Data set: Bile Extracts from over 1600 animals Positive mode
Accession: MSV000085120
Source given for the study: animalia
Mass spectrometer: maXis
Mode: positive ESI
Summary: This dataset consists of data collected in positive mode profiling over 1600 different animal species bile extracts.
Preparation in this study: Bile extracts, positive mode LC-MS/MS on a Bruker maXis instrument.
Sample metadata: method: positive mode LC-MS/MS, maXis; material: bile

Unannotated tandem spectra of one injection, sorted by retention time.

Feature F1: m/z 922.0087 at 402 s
184.0754 (3)
301.1004 (5)
301.1414 (15)
302.1501 (5)
315.2002 (3)
434.1855 (5)
434.2265 (4)
541.8901 (3)
619.8831 (3)
648.2607 (3)
666.4679 (3)
677.9836 (6)
919.4649 (3)
922.0089 (100)

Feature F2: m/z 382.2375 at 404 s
114.0663 (6)
120.0552 (4)
142.0249 (5)
225.0366 (5)
299.0670 (4)
340.0929 (5)
340.1397 (13)
340.1894 (100)
341.1930 (12)
382.2386 (92)

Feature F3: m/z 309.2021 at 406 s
107.0882 (6)
111.1141 (8)
112.1196 (5)
125.0492 (5)
141.0785 (5)
149.1270 (6)
168.0718 (5)
192.0323 (5)
194.1306 (5)
221.1433 (15)
256.9868 (6)
266.2443 (6)
307.0891 (5)
307.3227 (7)
309.2025 (100)

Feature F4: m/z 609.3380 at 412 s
105.0675 (1)
151.1523 (2)
164.9918 (1)
177.1130 (1)
184.0710 (1)
236.9703 (1)
283.1424 (1)
301.1426 (3)
389.2276 (1)
415.9233 (2)
418.9999 (1)
607.3325 (2)
609.3378 (100)

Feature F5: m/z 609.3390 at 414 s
135.1182 (4)
148.0029 (2)
148.1224 (2)
176.9956 (3)
200.9304 (2)
299.1285 (2)
301.1483 (10)
302.1442 (4)
329.1721 (2)
368.2297 (3)
607.3159 (4)
609.3403 (100)

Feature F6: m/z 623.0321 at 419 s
125.9906 (8)
204.9735 (5)
245.9369 (4)
269.9379 (8)
289.9435 (9)
291.9373 (6)
309.9544 (5)
311.9529 (6)
329.9503 (6)
331.9551 (13)
332.9415 (5)
333.9507 (7)
351.9594 (12)
373.9579 (7)
391.9767 (5)
393.9688 (37)
395.9663 (9)
413.9764 (15)
415.9691 (16)
455.9854 (22)
457.9853 (10)
475.9974 (27)
477.9877 (47)
478.9702 (6)
540.0048 (100)
541.0028 (15)
558.0161 (41)
623.0325 (94)

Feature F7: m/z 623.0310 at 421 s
287.9466 (5)
288.9357 (4)
289.9458 (10)
291.9379 (5)
309.9461 (4)
311.9489 (4)
329.9615 (6)
331.9527 (13)
351.9599 (10)
352.9359 (5)
373.9630 (6)
393.9687 (25)
395.9616 (6)
413.9662 (17)
415.9750 (17)
455.9846 (23)
457.0030 (4)
457.9792 (8)
475.9903 (20)
477.9873 (43)
478.9884 (4)
493.9967 (5)
540.0044 (99)
540.9930 (11)
558.0157 (34)
559.0211 (5)
623.0333 (100)

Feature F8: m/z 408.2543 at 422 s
142.0337 (3)
184.0563 (3)
248.9426 (2)
366.2044 (48)
367.2137 (10)
368.2148 (6)
408.2505 (100)

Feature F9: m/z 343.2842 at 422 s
95.0895 (5)
125.0009 (9)
141.0364 (7)
184.0739 (100)
185.0740 (6)
207.1802 (6)
256.2633 (9)
264.2135 (7)
264.2666 (92)
265.2621 (11)
303.0952 (6)
324.3227 (7)
341.2629 (8)

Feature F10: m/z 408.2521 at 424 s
159.1208 (3)
366.2055 (58)
367.2066 (13)
368.2070 (4)
408.2533 (100)

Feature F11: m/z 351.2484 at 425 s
124.9986 (12)
184.0728 (100)
185.0744 (6)
264.2680 (52)
265.2755 (15)

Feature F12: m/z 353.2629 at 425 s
125.0032 (9)
184.0723 (100)
264.2677 (45)
265.2708 (13)

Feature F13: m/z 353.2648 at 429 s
95.0893 (5)
124.9978 (8)
184.0733 (100)
185.0793 (8)
256.2605 (4)
264.2668 (43)
265.2715 (12)
353.2621 (10)

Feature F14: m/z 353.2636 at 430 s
124.9954 (10)
184.0722 (100)
185.0771 (5)
264.2684 (39)
265.2708 (13)

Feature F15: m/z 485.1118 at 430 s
156.9401 (5)
171.0382 (6)
223.0616 (8)
224.0717 (6)
225.0405 (13)
226.0337 (9)
227.0366 (8)
229.0232 (6)
263.0431 (14)
264.9945 (5)
276.0074 (6)
300.0493 (7)
301.0628 (9)
302.0573 (6)
331.2320 (5)
375.1728 (10)
440.2342 (6)
485.1144 (100)

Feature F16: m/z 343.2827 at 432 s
98.9878 (7)
121.0003 (6)
130.1175 (5)
158.1642 (6)
165.0057 (8)
184.0728 (100)
185.0135 (5)
189.0175 (5)
224.0187 (5)
245.0692 (6)
264.2652 (54)
265.2370 (5)
265.2720 (18)
296.2960 (7)
301.1375 (12)
341.2603 (7)

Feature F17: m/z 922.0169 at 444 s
131.0694 (4)
184.0763 (6)
202.0447 (4)
217.0190 (5)
301.1374 (5)
302.1396 (8)
325.0024 (6)
337.2878 (5)
356.1832 (4)
542.4443 (5)
725.5414 (7)
726.5542 (5)
789.9326 (4)
789.9951 (4)
922.0137 (100)

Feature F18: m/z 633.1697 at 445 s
124.9994 (5)
158.9550 (4)
176.0662 (4)
184.0676 (13)
223.0616 (4)
226.9437 (7)
299.0782 (6)
300.0423 (4)
301.0567 (5)
301.1385 (5)
333.0403 (4)
361.2354 (5)
431.0872 (5)
441.3307 (4)
633.1721 (100)

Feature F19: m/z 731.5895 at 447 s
184.0726 (100)
250.2558 (4)
262.2552 (21)
264.2669 (17)
265.2653 (5)
280.2621 (22)
281.2640 (5)
518.4904 (4)

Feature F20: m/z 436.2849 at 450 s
142.0353 (6)
184.0822 (5)
224.1030 (7)
378.3554 (5)
394.2201 (24)
395.2015 (6)
395.2393 (7)
402.3528 (9)
434.3394 (5)
436.2809 (100)

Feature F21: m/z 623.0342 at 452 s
184.0693 (4)
248.9823 (4)
289.9465 (5)
290.9197 (5)
291.9351 (5)
329.9528 (4)
331.9541 (15)
333.9549 (8)
351.9557 (9)
352.9516 (4)
373.9571 (5)
393.9706 (23)
395.9669 (6)
413.9774 (12)
415.9707 (14)
416.9614 (5)
455.9865 (22)
457.9790 (6)
475.9910 (20)
477.9910 (39)
478.9931 (5)
496.0048 (4)
540.0075 (90)
541.0084 (14)
558.0185 (36)
559.0211 (5)
623.0319 (100)

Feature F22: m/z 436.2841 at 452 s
154.0957 (2)
156.0649 (2)
177.0167 (2)
179.1813 (3)
203.1423 (2)
206.1169 (2)
309.1548 (3)
327.1507 (3)
328.1500 (3)
329.1897 (2)
347.1895 (6)
365.0937 (2)
378.3283 (2)
394.2305 (3)
395.2719 (2)
433.3552 (2)
436.2829 (100)

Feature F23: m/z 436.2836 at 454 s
126.0679 (5)
137.0473 (6)
198.9772 (6)
221.9097 (6)
327.1567 (9)
347.1873 (7)
371.1688 (5)
436.2858 (100)

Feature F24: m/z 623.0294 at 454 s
184.0710 (5)
245.9394 (5)
247.9318 (5)
287.9511 (8)
289.9404 (10)
290.9164 (7)
291.9338 (5)
311.9465 (4)
331.9471 (10)
333.9482 (5)
351.9578 (10)
353.9548 (5)
393.9703 (23)
395.9617 (5)
411.9726 (5)
413.9765 (15)
415.9765 (16)
455.9877 (24)
457.9765 (5)
475.9952 (30)
477.9891 (37)
478.9781 (5)
539.8929 (7)
540.0074 (100)
541.0026 (10)
558.0161 (35)
559.0040 (6)
623.0312 (87)

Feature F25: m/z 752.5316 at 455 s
164.9937 (4)
184.0478 (10)
184.0730 (26)
200.9545 (7)
301.2121 (5)
390.2527 (6)
542.4863 (6)
570.4774 (5)
570.5182 (11)
576.4938 (100)
577.3900 (9)
577.4944 (42)
578.5139 (17)
695.5179 (5)
752.5396 (8)

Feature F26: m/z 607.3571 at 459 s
327.2254 (100)
328.2304 (15)
339.2151 (5)
607.3558 (34)

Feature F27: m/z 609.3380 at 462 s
104.9948 (5)
125.1333 (6)
167.0428 (4)
200.9390 (7)
201.9552 (5)
216.9003 (5)
283.2593 (8)
284.2685 (6)
316.8561 (5)
328.2298 (5)
329.2267 (5)
607.3404 (19)
609.3372 (100)

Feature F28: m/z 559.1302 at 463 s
223.0596 (2)
224.0628 (1)
225.0498 (2)
226.0460 (1)
227.0162 (1)
227.0440 (1)
284.9986 (1)
286.0069 (1)
287.0018 (2)
288.0123 (1)
299.0600 (1)
300.0598 (1)
301.0609 (3)
302.0664 (1)
305.0155 (1)
355.0638 (1)
356.0702 (1)
357.0657 (2)
358.0538 (1)
373.1006 (1)
559.1302 (100)

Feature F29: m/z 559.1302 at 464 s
204.0592 (1)
216.9154 (1)
223.0674 (3)
224.0645 (2)
225.0417 (4)
226.0502 (2)
227.0361 (3)
229.0368 (1)
256.0086 (1)
264.2591 (1)
272.0206 (1)
285.0113 (2)
286.0122 (1)
287.0076 (3)
299.0520 (3)
300.0606 (2)
301.0333 (2)
301.0587 (5)
302.0556 (2)
304.0170 (1)
305.0126 (2)
355.0747 (1)
356.0752 (1)
357.0685 (3)
358.0668 (1)
359.0266 (1)
375.0825 (2)
559.1297 (100)

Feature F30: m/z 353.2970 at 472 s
124.9785 (6)
125.0017 (14)
125.0538 (5)
149.0213 (4)
184.0746 (100)
185.0725 (11)
256.2363 (5)
264.2088 (7)
264.2620 (44)
265.2717 (15)
266.2492 (6)

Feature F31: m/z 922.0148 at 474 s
107.0884 (5)
146.9890 (5)
158.0201 (5)
158.9609 (6)
190.9284 (5)
216.9299 (5)
226.9492 (8)
236.9162 (5)
270.9548 (5)
270.9795 (6)
301.1430 (11)
316.9503 (5)
320.9194 (5)
336.9184 (7)
346.9018 (5)
444.7510 (5)
470.9171 (5)
725.5569 (14)
726.5698 (6)
864.4307 (4)
922.0175 (100)

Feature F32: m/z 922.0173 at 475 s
127.0903 (6)
141.0120 (5)
146.9847 (6)
148.9321 (6)
191.9368 (6)
226.9572 (7)
278.8750 (6)
280.2565 (6)
301.1307 (14)
460.9708 (5)
544.5185 (7)
666.4978 (10)
668.4817 (10)
725.5433 (6)
919.5765 (10)
922.0195 (100)

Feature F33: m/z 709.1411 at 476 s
184.0732 (100)
185.0763 (11)
707.1966 (13)

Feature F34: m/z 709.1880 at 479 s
184.0207 (5)
184.0743 (100)
185.0772 (15)
707.1328 (8)
707.1823 (18)

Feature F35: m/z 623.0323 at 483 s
125.9894 (7)
269.9367 (6)
289.9450 (9)
290.8997 (5)
290.9274 (7)
309.9464 (5)
311.9505 (5)
331.9511 (18)
351.9582 (9)
352.9376 (6)
373.9688 (5)
393.9272 (6)
393.9702 (23)
395.9607 (7)
413.9740 (13)
415.9695 (14)
455.9838 (17)
457.9764 (6)
475.9968 (28)
476.9970 (6)
477.9897 (42)
478.9872 (6)
540.0053 (100)
540.9984 (7)
558.0198 (31)
559.0367 (5)
621.2599 (5)
623.0330 (88)

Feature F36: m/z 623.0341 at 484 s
226.9546 (6)
248.9762 (5)
269.9334 (5)
287.9434 (8)
289.9344 (9)
290.9333 (7)
309.9581 (5)
329.9593 (6)
331.9553 (13)
351.9648 (12)
352.9447 (5)
371.9688 (5)
373.9629 (6)
393.9678 (27)
411.9822 (5)
413.9796 (24)
415.9743 (14)
455.9883 (20)
457.9746 (9)
475.9905 (22)
477.9892 (51)
478.9862 (5)
540.0045 (100)
541.0042 (9)
557.9226 (5)
558.0164 (31)
559.0261 (7)
623.0311 (81)

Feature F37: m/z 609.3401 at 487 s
158.9664 (3)
167.0805 (3)
200.9436 (15)
283.2567 (16)
299.0626 (3)
301.0955 (3)
310.9216 (3)
368.9940 (2)
605.6653 (3)
607.3143 (5)
607.3330 (6)
609.3358 (100)

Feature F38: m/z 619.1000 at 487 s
206.9638 (5)
248.9791 (4)
269.9330 (7)
287.9308 (5)
289.9425 (10)
329.9601 (6)
331.9544 (9)
333.9521 (7)
351.9559 (13)
352.9339 (4)
373.9524 (5)
391.9775 (5)
393.9681 (22)
395.9612 (9)
413.9404 (4)
413.9776 (11)
415.9708 (16)
455.9886 (14)
457.9803 (9)
475.9864 (15)
477.9911 (45)
540.0057 (100)
540.9868 (6)
558.0140 (32)
619.0966 (70)

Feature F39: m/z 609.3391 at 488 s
135.0072 (4)
158.9654 (6)
168.0543 (4)
200.9105 (4)
200.9501 (34)
216.9188 (4)
218.9141 (7)
283.2239 (6)
283.2608 (30)
294.0054 (4)
297.2578 (5)
373.1979 (4)
481.7352 (4)
544.2424 (4)
607.3087 (9)
609.3395 (100)

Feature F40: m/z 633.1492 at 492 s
223.0632 (1)
225.0396 (1)
225.0614 (1)
285.0027 (1)
287.0042 (1)
299.0577 (1)
301.0590 (1)
355.0698 (1)
356.0705 (1)
357.0627 (2)
358.0688 (1)
373.0930 (1)
633.1490 (100)

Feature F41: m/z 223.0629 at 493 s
96.9170 (10)
137.0643 (10)
137.9658 (14)
140.9465 (16)
169.0320 (42)
171.0168 (14)
180.9782 (10)
182.9360 (10)
190.9961 (57)
194.9945 (11)
198.9534 (12)
207.0330 (100)
208.0300 (31)
209.0125 (97)
210.0107 (12)

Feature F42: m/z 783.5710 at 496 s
184.0722 (100)
393.2931 (22)
394.2967 (6)
413.2672 (13)
414.2651 (4)

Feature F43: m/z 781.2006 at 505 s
146.9822 (9)
184.0724 (100)
200.9496 (5)
216.9197 (7)
324.7848 (4)
607.4998 (5)
724.4896 (6)

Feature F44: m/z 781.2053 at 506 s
124.9996 (7)
146.9834 (7)
184.0729 (100)
185.0761 (5)
200.9403 (5)
216.9252 (6)
226.9582 (4)
242.9448 (5)
599.5035 (4)
781.2007 (82)

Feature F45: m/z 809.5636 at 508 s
146.9813 (24)
184.0718 (100)
185.0779 (6)
200.9504 (8)
216.9211 (5)
226.9486 (5)
263.2310 (7)
342.8710 (4)
603.5321 (14)
604.5433 (6)
605.5344 (5)
625.5098 (11)
626.5035 (5)
626.5480 (5)
626.5897 (6)
627.5236 (18)
627.5928 (4)
628.4970 (7)
749.3981 (5)
749.4697 (5)
749.5108 (11)
750.4955 (4)
750.5857 (4)
752.4813 (4)
752.5263 (4)
809.5734 (36)

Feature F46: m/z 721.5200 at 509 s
111.0368 (5)
124.9971 (6)
184.0714 (100)
185.0621 (9)
197.0081 (4)
200.9554 (21)
216.9250 (12)
226.9507 (12)
242.9418 (13)
310.9358 (7)
326.9031 (4)
462.3573 (4)
525.2783 (4)
542.4847 (12)
666.4755 (8)
719.4899 (4)
721.5237 (94)

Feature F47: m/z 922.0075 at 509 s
134.9957 (5)
158.9640 (19)
184.0714 (7)
200.9543 (9)
216.9169 (10)
219.1084 (6)
226.9113 (10)
226.9349 (15)
248.8793 (9)
250.8853 (6)
285.9729 (5)
301.1127 (7)
301.1415 (7)
310.9018 (9)
352.8541 (7)
378.9146 (14)
384.7759 (5)
390.9168 (5)
394.8750 (6)
410.8306 (5)
446.8940 (12)
452.8476 (7)
790.9409 (6)
808.5798 (7)
919.0778 (6)
922.0032 (100)

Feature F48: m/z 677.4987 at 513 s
106.9665 (3)
135.0009 (3)
162.0508 (3)
184.0747 (5)
198.8553 (4)
199.0888 (3)
200.9530 (22)
206.8915 (5)
208.8944 (3)
216.9330 (5)
218.9152 (4)
226.9314 (3)
226.9704 (3)
287.1463 (4)
287.9157 (2)
336.9272 (10)
484.1956 (3)
675.2149 (8)
677.4987 (100)

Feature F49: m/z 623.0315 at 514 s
125.9905 (6)
158.9656 (8)
216.9228 (11)
218.9212 (6)
226.9562 (11)
287.9472 (9)
290.9268 (7)
291.9297 (6)
329.9559 (6)
331.9513 (8)
351.9585 (7)
352.9439 (5)
373.9656 (6)
393.9722 (29)
395.9567 (6)
413.9351 (5)
413.9785 (15)
414.9601 (7)
415.9671 (17)
455.9865 (22)
457.9937 (7)
475.9959 (38)
477.9887 (34)
539.9009 (7)
540.0048 (100)
540.9891 (12)
558.0161 (31)
623.0289 (84)

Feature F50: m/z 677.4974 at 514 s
132.9895 (4)
158.9627 (7)
183.0983 (3)
184.0657 (6)
196.8483 (4)
200.9133 (4)
200.9528 (26)
201.9503 (7)
206.8922 (3)
216.9207 (8)
218.8991 (6)
218.9215 (9)
226.9478 (7)
227.9532 (4)
272.0049 (3)
318.7980 (3)
332.8326 (3)
336.9263 (4)
384.8905 (3)
463.9113 (3)
609.2853 (3)
675.2189 (3)
677.4952 (100)

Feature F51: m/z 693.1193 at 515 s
158.8997 (2)
158.9606 (6)
164.9237 (3)
184.0715 (3)
200.9523 (3)
216.9205 (9)
218.9167 (3)
226.9466 (13)
256.8182 (2)
299.1082 (2)
352.9037 (2)
360.9547 (3)
389.8820 (2)
418.9639 (2)
420.8885 (2)
421.2329 (3)
461.1397 (2)
543.0775 (4)
635.1319 (2)
675.0777 (2)
680.0340 (2)
690.9050 (2)
691.0136 (2)
691.0623 (4)
691.1459 (31)
691.4527 (3)
691.5152 (5)
693.1189 (100)
